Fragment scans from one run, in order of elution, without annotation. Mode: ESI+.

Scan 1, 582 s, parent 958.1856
BEGIN PEAKS
• [99.0797]=24
• [117.0913]=29
• [175.1313]=19
• [447.2956]=18
• [563.3793]=31
• [621.4260]=21
• [679.4698]=20
• [737.4971]=23
• [795.5449]=26
• [872.5767]=13
• [911.6318]=16
• [955.7007]=24
• [956.2156]=21
• [958.1895]=100
END PEAKS

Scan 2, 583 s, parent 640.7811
BEGIN PEAKS
• [81.0312]=44
• [117.0899]=100
• [175.1308]=46
• [186.1261]=39
• [215.1492]=37
• [244.1646]=50
• [267.1740]=56
• [325.2004]=32
• [337.1076]=35
• [438.2921]=52
• [637.7544]=39
• [638.0891]=63
• [638.4276]=53
• [638.7698]=41
END PEAKS

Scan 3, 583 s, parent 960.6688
BEGIN PEAKS
• [117.0904]=2
• [157.1214]=2
• [505.3388]=3
• [563.3748]=2
• [621.4158]=2
• [679.4677]=2
• [737.5045]=3
• [795.5413]=2
• [853.5964]=2
• [957.1748]=2
• [957.6819]=4
• [958.1921]=20
• [958.6907]=22
• [960.6680]=100
END PEAKS

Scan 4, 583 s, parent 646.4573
BEGIN PEAKS
• [99.0805]=20
• [117.0890]=32
• [175.1318]=15
• [244.1679]=14
• [267.1781]=16
• [273.1868]=14
• [337.1054]=100
• [389.2431]=13
• [409.2674]=19
• [447.2943]=22
• [467.3110]=19
• [487.3279]=18
• [563.3766]=17
• [621.4146]=17
END PEAKS

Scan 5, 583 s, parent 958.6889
BEGIN PEAKS
• [117.0885]=18
• [175.1327]=14
• [447.2883]=24
• [505.3461]=14
• [563.3756]=18
• [679.4651]=25
• [737.5001]=19
• [795.5477]=26
• [853.5921]=19
• [911.6306]=13
• [912.6353]=14
• [955.7119]=14
• [957.1757]=28
• [958.6891]=100
END PEAKS

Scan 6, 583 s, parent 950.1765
BEGIN PEAKS
• [115.0761]=31
• [117.0911]=56
• [175.1317]=30
• [215.1467]=27
• [233.1704]=28
• [244.1659]=40
• [273.1872]=19
• [302.2125]=25
• [302.7093]=28
• [737.4957]=21
• [945.6381]=42
• [946.1442]=100
• [946.6523]=55
• [947.1385]=26
END PEAKS

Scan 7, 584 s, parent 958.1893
BEGIN PEAKS
• [99.0806]=12
• [117.0902]=18
• [175.1335]=12
• [447.2898]=13
• [505.3344]=14
• [563.3752]=19
• [621.4136]=31
• [679.4597]=19
• [737.5106]=26
• [738.5079]=17
• [795.5492]=27
• [853.5895]=21
• [956.2239]=21
• [958.1899]=100
END PEAKS

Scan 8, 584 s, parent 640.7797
BEGIN PEAKS
• [115.0756]=36
• [117.0905]=77
• [175.1334]=47
• [215.1434]=63
• [267.1784]=39
• [325.1971]=44
• [389.2565]=37
• [438.2872]=43
• [447.2904]=49
• [505.3337]=44
• [621.4221]=46
• [638.0905]=72
• [638.4265]=100
• [638.7627]=37
END PEAKS

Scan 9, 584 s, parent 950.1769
BEGIN PEAKS
• [115.0766]=22
• [117.0906]=30
• [175.1343]=41
• [233.1754]=35
• [244.1661]=25
• [273.1886]=46
• [447.2964]=26
• [621.4178]=32
• [679.4634]=35
• [737.5092]=32
• [945.6426]=51
• [946.1411]=100
• [946.6381]=56
• [947.1542]=36
END PEAKS

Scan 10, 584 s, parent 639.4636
BEGIN PEAKS
• [81.0311]=39
• [117.0904]=100
• [175.1318]=44
• [186.1214]=62
• [215.1413]=42
• [247.8312]=51
• [267.1759]=53
• [325.2005]=50
• [337.1017]=43
• [380.2440]=59
• [409.2668]=59
• [447.2949]=54
• [525.3551]=42
• [637.1840]=42
END PEAKS

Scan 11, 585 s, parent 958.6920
BEGIN PEAKS
• [117.0902]=7
• [389.2528]=7
• [447.2886]=10
• [505.3320]=12
• [563.3799]=10
• [621.4167]=11
• [679.4591]=12
• [737.5019]=16
• [795.5519]=9
• [955.7123]=8
• [956.2101]=10
• [956.7244]=7
• [957.1786]=10
• [958.6943]=100
END PEAKS

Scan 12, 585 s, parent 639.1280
BEGIN PEAKS
• [81.0307]=97
• [115.0749]=49
• [117.0903]=97
• [175.1330]=58
• [186.1221]=63
• [233.1735]=50
• [247.8296]=89
• [273.1849]=78
• [337.1046]=70
• [389.2537]=61
• [409.2663]=89
• [438.2892]=100
• [447.2950]=99
• [467.3067]=70
END PEAKS

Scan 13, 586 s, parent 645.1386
BEGIN PEAKS
• [117.0913]=73
• [175.1314]=67
• [186.1246]=94
• [215.1463]=82
• [244.1660]=59
• [248.1636]=68
• [267.1762]=63
• [305.8714]=81
• [389.2551]=64
• [409.2675]=58
• [447.2933]=100
• [505.3346]=67
• [563.3755]=72
• [621.4166]=77
END PEAKS

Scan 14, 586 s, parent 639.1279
BEGIN PEAKS
• [117.0894]=82
• [175.1325]=80
• [233.1712]=61
• [244.1678]=57
• [247.8312]=100
• [267.1755]=60
• [325.1992]=64
• [380.2464]=79
• [389.2482]=63
• [409.2719]=77
• [447.2991]=67
• [467.3028]=70
• [496.3355]=87
• [505.3362]=61
END PEAKS

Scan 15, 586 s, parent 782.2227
BEGIN PEAKS
• [81.0310]=24
• [87.0444]=50
• [99.0824]=30
• [117.0908]=36
• [233.1757]=50
• [525.3491]=26
• [612.4125]=26
• [621.4136]=24
• [679.4611]=22
• [738.5028]=41
• [777.5306]=22
• [779.5524]=34
• [780.4722]=23
• [782.2225]=100
END PEAKS

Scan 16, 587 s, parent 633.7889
BEGIN PEAKS
• [87.0432]=49
• [99.0813]=64
• [108.0860]=65
• [117.0898]=100
• [137.1062]=29
• [166.1297]=45
• [175.1317]=79
• [195.1482]=47
• [195.8028]=45
• [215.1496]=59
• [233.1741]=44
• [273.1846]=43
• [447.2958]=40
• [631.4063]=48
END PEAKS

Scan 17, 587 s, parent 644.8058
BEGIN PEAKS
• [81.0311]=60
• [117.0910]=81
• [215.1446]=53
• [233.1735]=62
• [247.8300]=100
• [267.1762]=57
• [389.2517]=63
• [409.2651]=87
• [438.2882]=74
• [447.2934]=99
• [496.3292]=51
• [505.3328]=65
• [563.3730]=63
• [621.4186]=78
END PEAKS

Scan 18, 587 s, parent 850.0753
BEGIN PEAKS
• [157.1212]=13
• [175.1315]=7
• [215.1591]=8
• [371.2463]=6
• [387.2322]=6
• [678.5184]=7
• [827.5706]=7
• [846.5605]=7
• [847.0960]=30
• [847.5854]=27
• [847.6812]=9
• [847.8801]=6
• [848.1063]=22
• [850.0792]=100
END PEAKS

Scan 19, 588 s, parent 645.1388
BEGIN PEAKS
• [117.0909]=91
• [175.1328]=47
• [186.1234]=49
• [244.1644]=38
• [247.8294]=64
• [267.1777]=56
• [273.1825]=44
• [389.2498]=64
• [438.2883]=48
• [447.2929]=100
• [467.3072]=46
• [505.3303]=70
• [563.3728]=45
• [621.4177]=86
END PEAKS

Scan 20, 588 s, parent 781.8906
BEGIN PEAKS
• [87.0435]=30
• [117.0901]=42
• [157.1210]=27
• [186.1198]=26
• [306.2047]=26
• [389.2483]=22
• [505.3308]=21
• [525.3455]=28
• [554.3684]=20
• [622.4225]=19
• [778.4919]=20
• [779.5045]=31
• [780.2327]=21
• [781.8842]=100
END PEAKS

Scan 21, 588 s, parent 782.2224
BEGIN PEAKS
• [87.0446]=23
• [99.0804]=25
• [117.0892]=36
• [267.1835]=21
• [363.9114]=18
• [438.2858]=18
• [467.3058]=26
• [496.3284]=27
• [505.3337]=20
• [554.3758]=19
• [737.5004]=27
• [779.5111]=26
• [780.5682]=18
• [782.2227]=100
END PEAKS

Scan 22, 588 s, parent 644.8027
BEGIN PEAKS
• [81.0306]=75
• [117.0904]=100
• [186.1231]=80
• [247.8290]=91
• [267.1769]=70
• [305.8727]=74
• [380.2455]=76
• [389.2503]=97
• [409.2686]=93
• [438.2896]=84
• [447.2877]=97
• [505.3365]=80
• [563.3763]=77
• [621.4185]=84
END PEAKS

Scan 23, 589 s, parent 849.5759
BEGIN PEAKS
• [99.0802]=8
• [157.1188]=10
• [175.1442]=5
• [235.1615]=5
• [678.5076]=6
• [797.5714]=7
• [805.5189]=5
• [826.5671]=10
• [828.0854]=5
• [845.5803]=17
• [846.0938]=5
• [847.0952]=32
• [847.5917]=27
• [849.5774]=100
END PEAKS

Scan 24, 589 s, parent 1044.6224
BEGIN PEAKS
• [337.1072]=5
• [958.6741]=3
• [959.6418]=8
• [960.1397]=6
• [960.6610]=94
• [961.0031]=3
• [961.1622]=100
• [961.6720]=69
• [962.1652]=28
• [962.6677]=13
• [963.1724]=4
• [1040.6191]=3
• [1040.6974]=7
• [1041.1307]=4
END PEAKS

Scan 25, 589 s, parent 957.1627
BEGIN PEAKS
• [117.0904]=49
• [389.2542]=49
• [447.2907]=39
• [505.3319]=53
• [563.3734]=85
• [621.4185]=95
• [679.4634]=92
• [680.4659]=39
• [737.5007]=67
• [738.5035]=45
• [795.5405]=69
• [853.5851]=45
• [911.6213]=47
• [957.1615]=100
END PEAKS

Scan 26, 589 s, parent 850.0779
BEGIN PEAKS
• [87.0449]=6
• [157.1236]=11
• [206.1420]=6
• [337.1038]=9
• [805.5335]=7
• [826.5703]=9
• [827.0858]=6
• [846.1053]=7
• [846.5744]=11
• [846.9259]=6
• [847.0995]=28
• [847.5869]=24
• [848.1043]=12
• [850.0776]=100
END PEAKS

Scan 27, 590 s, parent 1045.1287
BEGIN PEAKS
• [337.0985]=2
• [959.6425]=9
• [959.9414]=3
• [960.0757]=3
• [960.1315]=16
• [960.6658]=93
• [961.1677]=100
• [961.5706]=3
• [961.6689]=59
• [961.7986]=3
• [961.8591]=2
• [962.1685]=26
• [962.6620]=8
• [1041.1880]=3
END PEAKS

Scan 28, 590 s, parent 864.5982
BEGIN PEAKS
• [117.0917]=20
• [215.1656]=13
• [841.9001]=13
• [842.5936]=12
• [860.2270]=11
• [860.5920]=43
• [860.9189]=33
• [861.2497]=12
• [861.5807]=20
• [861.9150]=10
• [862.1105]=21
• [862.1641]=11
• [862.6240]=15
• [864.5961]=100
END PEAKS

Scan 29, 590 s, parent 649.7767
BEGIN PEAKS
• [117.0909]=2
• [247.8282]=3
• [337.1032]=16
• [338.1078]=2
• [389.2508]=2
• [447.2946]=3
• [563.3767]=2
• [646.7925]=2
• [647.4293]=5
• [647.7637]=4
• [648.1064]=100
• [649.7786]=3
END PEAKS

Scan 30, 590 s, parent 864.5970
BEGIN PEAKS
• [117.0895]=12
• [157.0997]=5
• [365.1313]=5
• [860.5040]=5
• [860.5740]=20
• [860.6324]=10
• [860.9165]=23
• [861.2551]=23
• [861.5947]=17
• [861.9235]=5
• [862.1259]=12
• [862.2577]=7
• [862.6141]=21
• [864.5968]=100
END PEAKS

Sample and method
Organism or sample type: Homo sapiens
MS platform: maXis
Material: feces
Data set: Danone fermentation study
